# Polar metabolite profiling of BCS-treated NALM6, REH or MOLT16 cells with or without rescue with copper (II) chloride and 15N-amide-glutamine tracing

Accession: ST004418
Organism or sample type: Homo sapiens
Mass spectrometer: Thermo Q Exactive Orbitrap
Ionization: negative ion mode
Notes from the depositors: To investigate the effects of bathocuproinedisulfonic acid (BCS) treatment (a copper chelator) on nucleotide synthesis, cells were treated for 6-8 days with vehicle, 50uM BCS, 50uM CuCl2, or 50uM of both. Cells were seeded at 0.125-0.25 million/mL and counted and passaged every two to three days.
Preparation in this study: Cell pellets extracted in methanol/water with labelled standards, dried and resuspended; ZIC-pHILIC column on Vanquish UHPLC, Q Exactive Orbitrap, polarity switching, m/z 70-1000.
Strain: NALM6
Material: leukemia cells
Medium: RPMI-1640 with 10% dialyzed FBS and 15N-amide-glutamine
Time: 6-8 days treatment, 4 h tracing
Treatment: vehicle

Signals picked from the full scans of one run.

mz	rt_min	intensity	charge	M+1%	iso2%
607.074	10.20	6.6e6	1	63	13
277.944	10.20	4.4e6	-	-	-
606.076	10.20	4.3e6	-	-	-
87.009	10.23	1.4e7	-	-	-
409.044	10.25	2.8e7	1	15	3
209.031	10.25	2.2e7	1	6	2
401.058	10.25	1.9e7	1	13	3
419.069	10.25	1.7e7	1	13	4
391.034	10.25	1.0e7	-	-	-
383.048	10.25	9.0e6	1	14	-
408.048	10.25	7.2e6	-	-	-
394.966	10.25	7.0e6	-	-	-
277.944	10.25	4.6e6	-	-	-
390.037	10.25	2.7e6	-	-	-
191.021	10.28	6.8e7	1	7	1
115.005	10.28	3.7e6	-	-	-
147.032	10.30	8.1e7	1	5	1
129.021	10.30	6.5e7	1	6	1
87.009	10.30	3.0e7	-	-	-
111.010	10.30	1.6e7	1	5	-
99.009	10.30	8.6e6	-	-	-
385.063	10.30	4.8e6	-	-	-
367.053	10.30	4.7e6	1	15	-
117.021	10.30	3.3e6	-	-	-
83.014	10.30	2.8e6	-	-	-
165.042	10.35	9.1e6	-	-	-
87.009	10.40	2.5e7	-	-	-
111.010	10.40	1.6e7	-	-	-
99.009	10.40	8.8e6	-	-	-
148.035	10.40	4.3e6	-	-	-
85.030	10.40	4.3e6	-	-	-
83.014	10.40	3.1e6	-	-	-
75.009	10.47	6.6e6	-	-	-
425.039	10.50	4.0e6	1	15	-
407.029	10.50	3.2e6	-	-	-
163.026	10.55	2.4e7	1	6	-
207.016	10.55	2.2e7	1	7	2
111.010	10.55	1.2e7	1	5	-
101.025	10.55	1.1e7	-	-	-
105.020	10.55	1.1e7	-	-	-
145.016	10.55	6.5e6	-	-	-
175.026	10.62	4.1e7	1	7	1
423.023	10.65	1.8e7	1	13	-
407.028	10.65	1.6e7	1	14	-
425.039	10.65	1.6e7	1	14	-
153.998	10.65	1.2e7	-	-	-
394.966	10.65	1.0e7	1	15	8
409.044	10.65	8.2e6	1	13	3
245.972	10.65	6.8e6	1	8	5
391.033	10.65	6.0e6	1	12	2
302.052	10.65	5.5e6	1	10	3
426.955	10.65	5.2e6	1	16	7
427.054	10.65	5.0e6	1	15	4
422.027	10.65	4.3e6	-	-	-
424.042	10.65	4.2e6	-	-	-
406.032	10.65	4.1e6	-	-	-
191.021	10.75	2.0e7	1	7	1
105.020	10.75	2.0e7	1	3	1
147.031	10.75	1.9e7	1	5	1
94.981	10.75	8.5e6	-	-	-
75.009	10.75	7.8e6	1	2	-
153.998	10.75	7.4e6	-	-	-
111.010	10.75	7.2e6	-	-	-
177.005	10.75	3.8e6	-	-	-
395.028	10.77	3.9e6	1	12	3
393.013	10.77	3.8e6	1	13	-
377.017	10.77	3.5e6	1	11	3
349.023	10.77	3.2e6	1	11	3
319.012	10.77	3.1e6	1	10	2
133.016	10.78	8.3e7	1	5	1
115.005	10.78	6.3e6	-	-	-
179.057	10.88	7.3e6	1	6	-
175.026	10.93	7.0e7	1	7	1
394.965	10.93	4.2e7	1	17	8
257.982	10.93	8.7e6	1	13	18
306.986	10.93	6.9e6	1	11	8
75.009	10.95	3.1e6	-	-	-
136.035	11.03	9.2e6	-	-	-
173.010	11.03	4.0e6	-	-	-
87.009	11.03	2.8e6	-	-	-
207.016	11.05	6.4e7	1	7	2
75.009	11.05	4.9e6	-	-	-
175.026	11.08	2.3e8	1	7	-
394.965	11.08	7.6e7	1	16	7
257.982	11.08	5.0e7	1	12	9
197.988	11.08	1.7e7	1	7	4
145.016	11.08	1.7e7	1	4	-
152.990	11.08	8.6e6	-	-	-
138.987	11.08	8.4e6	-	-	-
169.993	11.08	7.9e6	-	-	-
163.026	11.08	7.7e6	-	-	-
306.986	11.08	6.4e6	1	11	9
115.005	11.08	5.3e6	-	-	-
146.047	11.08	5.0e6	-	-	-
229.987	11.08	4.6e6	-	-	-
391.033	11.08	3.3e6	1	15	-
88.988	11.08	2.9e6	-	-	-
264.473	11.10	3.0e6	2	21	-
422.028	11.15	2.5e7	-	-	-
505.989	11.15	1.8e7	1	15	96
